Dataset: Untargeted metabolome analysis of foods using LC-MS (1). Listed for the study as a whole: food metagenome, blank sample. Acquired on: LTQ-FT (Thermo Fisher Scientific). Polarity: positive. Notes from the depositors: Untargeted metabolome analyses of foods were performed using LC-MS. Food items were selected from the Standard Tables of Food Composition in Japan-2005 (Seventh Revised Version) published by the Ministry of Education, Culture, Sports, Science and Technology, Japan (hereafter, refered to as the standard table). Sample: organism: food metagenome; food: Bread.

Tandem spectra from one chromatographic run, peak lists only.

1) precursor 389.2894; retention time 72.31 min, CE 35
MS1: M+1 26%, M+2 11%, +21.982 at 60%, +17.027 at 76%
big peaks (above 40% of base peak):
371.378
mid-size peaks (10-40%):
264.063, 267.217, 272.089, 290.202, 314.797, 317.254, 353.345, 370.279, 380.308
small peaks (below 10%):
205.087, 223.212, 260.241, 362.343

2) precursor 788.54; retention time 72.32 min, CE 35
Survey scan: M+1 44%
big peaks (above 40% of base peak):
603.567
small peaks (below 10%):
350.141

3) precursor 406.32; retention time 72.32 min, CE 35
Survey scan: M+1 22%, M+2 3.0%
big peaks (above 40% of base peak):
389.209
mid-size peaks (10-40%):
371.398, 388.359
small peaks (below 10%):
204.077, 269.295, 289.280, 317.252, 328.663, 332.098, 333.163, 336.655, 357.438, 370.413, 385.740

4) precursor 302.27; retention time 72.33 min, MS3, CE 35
big peaks (above 40% of base peak):
284.324
small peaks (below 10%):
123.143, 266.318

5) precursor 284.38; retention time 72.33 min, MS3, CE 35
big peaks (above 40% of base peak):
254.432, 266.296
mid-size peaks (10-40%):
110.715, 136.762

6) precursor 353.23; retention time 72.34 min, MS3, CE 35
big peaks (above 40% of base peak):
279.267
mid-size peaks (10-40%):
243.281, 261.247
small peaks (below 10%):
145.190, 149.093, 162.966, 165.003, 173.171, 177.186, 191.288, 233.273, 251.185, 297.232, 335.191

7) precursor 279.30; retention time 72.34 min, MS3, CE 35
big peaks (above 40% of base peak):
243.172, 261.323
mid-size peaks (10-40%):
113.043, 133.214, 149.024, 150.913, 155.050, 163.088, 165.082, 173.175, 179.152, 209.036, 223.303
small peaks (below 10%):
122.873

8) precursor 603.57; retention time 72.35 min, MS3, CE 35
big peaks (above 40% of base peak):
247.262, 263.279, 265.188, 319.454
mid-size peaks (10-40%):
185.103, 203.076, 245.417, 249.018, 267.283, 301.330, 501.669, 526.630, 529.747, 585.700

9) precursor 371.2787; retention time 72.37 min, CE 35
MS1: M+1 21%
big peaks (above 40% of base peak):
353.258
mid-size peaks (10-40%):
279.225
small peaks (below 10%):
165.116, 173.031, 179.135, 243.204, 255.262, 261.232, 297.355, 335.206

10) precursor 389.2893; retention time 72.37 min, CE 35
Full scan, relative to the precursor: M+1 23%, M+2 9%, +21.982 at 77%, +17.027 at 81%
big peaks (above 40% of base peak):
371.218
mid-size peaks (10-40%):
265.192, 283.110, 343.249, 365.303
small peaks (below 10%):
127.042, 184.848, 204.228, 231.003, 236.294, 281.129, 352.151, 358.361, 372.130

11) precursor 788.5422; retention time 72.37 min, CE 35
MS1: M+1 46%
big peaks (above 40% of base peak):
603.511
small peaks (below 10%):
506.242

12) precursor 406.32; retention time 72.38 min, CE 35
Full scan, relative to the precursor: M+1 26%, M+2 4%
big peaks (above 40% of base peak):
371.141, 389.315
mid-size peaks (10-40%):
146.168, 282.742, 311.231, 322.257, 339.418, 357.061, 360.222, 374.890, 387.412, 396.885
small peaks (below 10%):
199.991, 292.097

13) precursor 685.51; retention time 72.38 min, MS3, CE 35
big peaks (above 40% of base peak):
502.515, 626.424
small peaks (below 10%):
264.507, 522.814

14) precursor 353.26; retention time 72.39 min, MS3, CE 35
big peaks (above 40% of base peak):
279.260
mid-size peaks (10-40%):
243.222, 261.279
small peaks (below 10%):
151.035, 161.205, 163.070, 165.076, 173.151, 219.177, 233.326, 245.402, 251.097, 297.234, 335.331

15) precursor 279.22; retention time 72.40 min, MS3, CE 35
big peaks (above 40% of base peak):
243.160, 261.335
mid-size peaks (10-40%):
112.851, 135.006, 137.040, 162.993, 165.123, 233.232
small peaks (below 10%):
94.875, 149.098, 155.000, 159.110, 195.077, 209.252

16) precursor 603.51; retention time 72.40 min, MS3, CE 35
big peaks (above 40% of base peak):
263.372, 265.315
mid-size peaks (10-40%):
191.131, 247.191, 248.952, 279.322, 283.237, 293.055, 341.345, 346.840, 529.635
small peaks (below 10%):
187.030, 188.975, 350.199

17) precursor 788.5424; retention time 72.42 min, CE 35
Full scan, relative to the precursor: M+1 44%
big peaks (above 40% of base peak):
603.592
small peaks (below 10%):
690.554

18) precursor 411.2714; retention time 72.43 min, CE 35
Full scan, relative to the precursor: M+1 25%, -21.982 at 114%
big peaks (above 40% of base peak):
281.192
mid-size peaks (10-40%):
337.243, 392.746, 393.383
small peaks (below 10%):
235.241, 238.949, 255.174, 279.156, 306.093, 335.230, 358.175, 375.234, 394.308, 402.475

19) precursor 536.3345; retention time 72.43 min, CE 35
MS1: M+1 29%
big peaks (above 40% of base peak):
518.378
mid-size peaks (10-40%):
184.019
small peaks (below 10%):
258.297, 412.203, 500.413, 527.602

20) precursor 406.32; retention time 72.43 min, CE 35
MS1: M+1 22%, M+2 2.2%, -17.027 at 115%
big peaks (above 40% of base peak):
389.195
mid-size peaks (10-40%):
339.188, 357.231, 371.392, 387.430, 388.365
small peaks (below 10%):
146.073, 195.810, 201.157, 276.246, 308.061, 309.367, 333.231, 370.188

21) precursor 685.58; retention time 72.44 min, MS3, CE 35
big peaks (above 40% of base peak):
502.548, 626.432
small peaks (below 10%):
239.228, 264.373, 329.632, 368.784

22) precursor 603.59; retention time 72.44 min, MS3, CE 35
big peaks (above 40% of base peak):
188.794, 263.458, 319.413
mid-size peaks (10-40%):
171.179, 245.276, 265.596, 301.348, 321.176, 341.615, 529.600, 593.436

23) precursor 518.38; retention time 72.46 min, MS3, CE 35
big peaks (above 40% of base peak):
500.445
mid-size peaks (10-40%):
184.001, 459.233
small peaks (below 10%):
163.091, 180.842, 240.371, 243.475, 258.487, 261.133, 287.155, 335.380, 375.182, 444.465

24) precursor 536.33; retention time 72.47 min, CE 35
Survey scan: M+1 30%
big peaks (above 40% of base peak):
518.501
mid-size peaks (10-40%):
184.059
small peaks (below 10%):
500.470, 517.867

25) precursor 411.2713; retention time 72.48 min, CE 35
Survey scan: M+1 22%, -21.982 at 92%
big peaks (above 40% of base peak):
281.169, 393.405
mid-size peaks (10-40%):
337.207
small peaks (below 10%):
283.004, 291.037, 311.299, 325.331, 329.709, 335.175, 353.729, 355.362, 365.108, 392.764, 394.419

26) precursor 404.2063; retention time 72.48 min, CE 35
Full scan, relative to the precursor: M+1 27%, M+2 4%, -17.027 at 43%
big peaks (above 40% of base peak):
386.419, 387.098
mid-size peaks (10-40%):
355.173
small peaks (below 10%):
146.033, 213.043, 295.070, 326.235, 337.165, 356.414, 359.327, 368.276, 369.274, 373.101, 383.167

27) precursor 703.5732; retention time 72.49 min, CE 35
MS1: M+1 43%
big peaks (above 40% of base peak):
687.652
mid-size peaks (10-40%):
353.402, 686.523, 696.036
small peaks (below 10%):
431.432, 472.357, 521.595, 525.520, 527.227, 545.131, 560.629, 564.809, 587.236, 684.097

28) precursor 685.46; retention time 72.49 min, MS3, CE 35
big peaks (above 40% of base peak):
626.439
mid-size peaks (10-40%):
426.974, 502.777, 609.408

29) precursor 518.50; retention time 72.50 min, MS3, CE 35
big peaks (above 40% of base peak):
500.476
mid-size peaks (10-40%):
184.058, 335.415, 459.347
small peaks (below 10%):
163.077, 181.067, 199.042, 211.164, 243.151, 305.385, 317.234, 402.393, 441.277, 474.179

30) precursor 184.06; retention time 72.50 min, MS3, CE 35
big peaks (above 40% of base peak):
85.967
mid-size peaks (10-40%):
125.010
small peaks (below 10%):
59.984, 165.975

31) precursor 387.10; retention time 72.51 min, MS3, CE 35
big peaks (above 40% of base peak):
145.721, 262.926, 265.111, 280.986, 326.311, 356.556, 368.513
mid-size peaks (10-40%):
126.869, 176.171, 207.290, 214.537, 338.661, 342.303, 350.447

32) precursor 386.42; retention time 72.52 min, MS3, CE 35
big peaks (above 40% of base peak):
146.030, 326.327, 356.593, 368.418
mid-size peaks (10-40%):
220.182, 338.364, 350.247, 359.057
small peaks (below 10%):
116.010, 251.405, 258.084, 265.403, 279.004

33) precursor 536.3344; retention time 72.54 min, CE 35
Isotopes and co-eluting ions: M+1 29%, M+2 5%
big peaks (above 40% of base peak):
518.401
mid-size peaks (10-40%):
184.090, 500.457
small peaks (below 10%):
371.836, 412.346, 491.522

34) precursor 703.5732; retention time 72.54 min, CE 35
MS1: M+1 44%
big peaks (above 40% of base peak):
686.503, 687.565
mid-size peaks (10-40%):
193.880, 315.333, 539.682, 669.560
small peaks (below 10%):
295.175, 305.109, 549.441, 628.599

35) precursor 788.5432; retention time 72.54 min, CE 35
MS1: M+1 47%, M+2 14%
big peaks (above 40% of base peak):
604.626
mid-size peaks (10-40%):
603.535
small peaks (below 10%):
444.327, 512.393, 691.022, 730.819, 740.969, 775.211

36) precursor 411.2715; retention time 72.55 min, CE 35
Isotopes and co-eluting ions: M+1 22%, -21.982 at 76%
big peaks (above 40% of base peak):
281.228, 393.279
mid-size peaks (10-40%):
337.375, 365.334
small peaks (below 10%):
134.018, 238.994, 259.193, 279.240, 311.149, 317.778, 349.368, 351.276, 397.143, 402.445

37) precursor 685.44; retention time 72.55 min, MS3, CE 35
big peaks (above 40% of base peak):
502.630, 626.373
small peaks (below 10%):
264.416, 534.510

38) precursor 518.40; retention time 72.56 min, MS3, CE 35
big peaks (above 40% of base peak):
500.498
mid-size peaks (10-40%):
183.973, 279.209
small peaks (below 10%):
198.988, 287.228, 335.311, 362.121, 441.221, 459.141, 502.448

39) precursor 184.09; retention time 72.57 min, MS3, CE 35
big peaks (above 40% of base peak):
85.845, 124.974

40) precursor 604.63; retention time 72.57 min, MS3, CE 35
big peaks (above 40% of base peak):
265.316, 266.479, 267.447, 268.331
mid-size peaks (10-40%):
187.102, 245.515, 263.114, 318.994, 320.638, 322.510, 335.386, 341.513, 530.127
small peaks (below 10%):
193.110

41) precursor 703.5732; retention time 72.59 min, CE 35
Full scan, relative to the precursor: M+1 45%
big peaks (above 40% of base peak):
685.566, 686.563
small peaks (below 10%):
302.743, 339.895, 521.614, 563.477, 579.944, 585.495, 624.961, 627.334, 668.201

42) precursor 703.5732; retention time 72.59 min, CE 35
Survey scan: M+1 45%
big peaks (above 40% of base peak):
686.375, 687.364
mid-size peaks (10-40%):
430.269, 669.091, 691.855
small peaks (below 10%):
344.416, 373.343, 423.653, 443.393, 450.197, 521.087, 563.284, 628.358, 696.492

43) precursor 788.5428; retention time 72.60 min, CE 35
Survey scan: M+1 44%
big peaks (above 40% of base peak):
604.621
mid-size peaks (10-40%):
603.549
small peaks (below 10%):
448.037, 526.207, 534.559, 729.164, 772.312, 781.918

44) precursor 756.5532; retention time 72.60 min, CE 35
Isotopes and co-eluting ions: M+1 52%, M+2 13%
big peaks (above 40% of base peak):
473.068, 622.147, 656.444, 719.978, 738.230
mid-size peaks (10-40%):
292.336, 442.323, 478.002, 478.653, 496.681, 666.420, 697.442, 720.835

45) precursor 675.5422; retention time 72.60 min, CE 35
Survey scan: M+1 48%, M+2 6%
big peaks (above 40% of base peak):
657.426
mid-size peaks (10-40%):
495.242, 615.360, 625.560
small peaks (below 10%):
248.122, 354.317, 360.283, 383.255, 436.028, 529.839, 536.952, 577.210

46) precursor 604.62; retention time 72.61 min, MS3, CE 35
big peaks (above 40% of base peak):
206.903, 263.073, 265.392, 320.325, 455.499
mid-size peaks (10-40%):
251.500, 261.781, 264.294, 277.918, 322.052, 323.390, 335.444, 342.105, 463.843

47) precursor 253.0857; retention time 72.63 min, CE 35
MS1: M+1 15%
big peaks (above 40% of base peak):
150.937
mid-size peaks (10-40%):
129.072, 225.026, 235.247, 238.077
small peaks (below 10%):
102.971, 151.951, 169.010, 177.229, 179.081, 189.054, 207.161, 217.121, 239.195

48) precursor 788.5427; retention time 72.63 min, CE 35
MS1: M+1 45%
big peaks (above 40% of base peak):
604.566
mid-size peaks (10-40%):
603.678
small peaks (below 10%):
225.231, 352.209, 690.432, 773.447

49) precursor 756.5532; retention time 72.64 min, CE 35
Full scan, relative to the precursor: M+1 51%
big peaks (above 40% of base peak):
615.739, 728.929, 739.691, 741.399
mid-size peaks (10-40%):
240.046, 312.323, 449.048, 478.438, 538.780, 564.103, 573.257, 632.751, 712.334
small peaks (below 10%):
610.470

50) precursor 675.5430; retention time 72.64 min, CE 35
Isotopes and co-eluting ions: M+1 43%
big peaks (above 40% of base peak):
657.472
mid-size peaks (10-40%):
374.157, 407.065, 429.349, 452.080, 478.016, 529.268, 577.327, 596.229, 622.370, 627.180, 639.582
small peaks (below 10%):
551.868, 598.438

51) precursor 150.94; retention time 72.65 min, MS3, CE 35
big peaks (above 40% of base peak):
107.066, 123.177

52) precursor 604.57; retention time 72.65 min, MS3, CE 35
big peaks (above 40% of base peak):
239.377, 264.237, 265.076, 286.449, 319.329, 428.864
mid-size peaks (10-40%):
177.150, 246.239, 248.121, 263.285, 266.349, 388.670, 511.658, 548.037

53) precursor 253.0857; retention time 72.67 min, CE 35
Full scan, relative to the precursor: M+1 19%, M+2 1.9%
big peaks (above 40% of base peak):
151.007
mid-size peaks (10-40%):
238.088
small peaks (below 10%):
129.068, 152.075, 165.113, 167.098, 169.176, 178.210, 185.187, 190.068, 217.251, 225.102, 234.893, 239.155

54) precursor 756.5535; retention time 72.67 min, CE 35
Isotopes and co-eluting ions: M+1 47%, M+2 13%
big peaks (above 40% of base peak):
370.125, 400.246, 573.183, 610.346, 628.999, 738.370
mid-size peaks (10-40%):
368.249, 429.497, 478.478, 496.292, 566.710, 594.399, 681.249, 721.473

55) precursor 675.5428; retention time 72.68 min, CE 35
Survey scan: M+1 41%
big peaks (above 40% of base peak):
657.435
mid-size peaks (10-40%):
243.075, 401.156, 503.549, 539.668, 557.103, 599.237, 622.936, 633.095, 640.276, 666.211
small peaks (below 10%):
505.201, 608.750, 624.026

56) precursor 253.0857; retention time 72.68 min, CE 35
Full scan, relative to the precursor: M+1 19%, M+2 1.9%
big peaks (above 40% of base peak):
150.969
mid-size peaks (10-40%):
151.953, 225.041, 238.040
small peaks (below 10%):
128.990, 167.137, 179.078, 197.221, 226.175, 235.233, 236.201, 238.990

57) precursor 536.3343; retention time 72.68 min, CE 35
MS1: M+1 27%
big peaks (above 40% of base peak):
518.414, 519.404
mid-size peaks (10-40%):
184.061
small peaks (below 10%):
184.964, 249.166, 284.179, 308.776, 336.374, 369.128, 381.216, 413.219, 437.494, 501.413, 528.599

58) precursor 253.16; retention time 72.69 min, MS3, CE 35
big peaks (above 40% of base peak):
107.040, 150.981, 184.305, 238.205

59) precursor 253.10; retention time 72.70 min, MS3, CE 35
big peaks (above 40% of base peak):
151.032
mid-size peaks (10-40%):
128.828, 225.054, 238.236
small peaks (below 10%):
183.973, 194.302

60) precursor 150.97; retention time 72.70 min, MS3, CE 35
big peaks (above 40% of base peak):
122.958
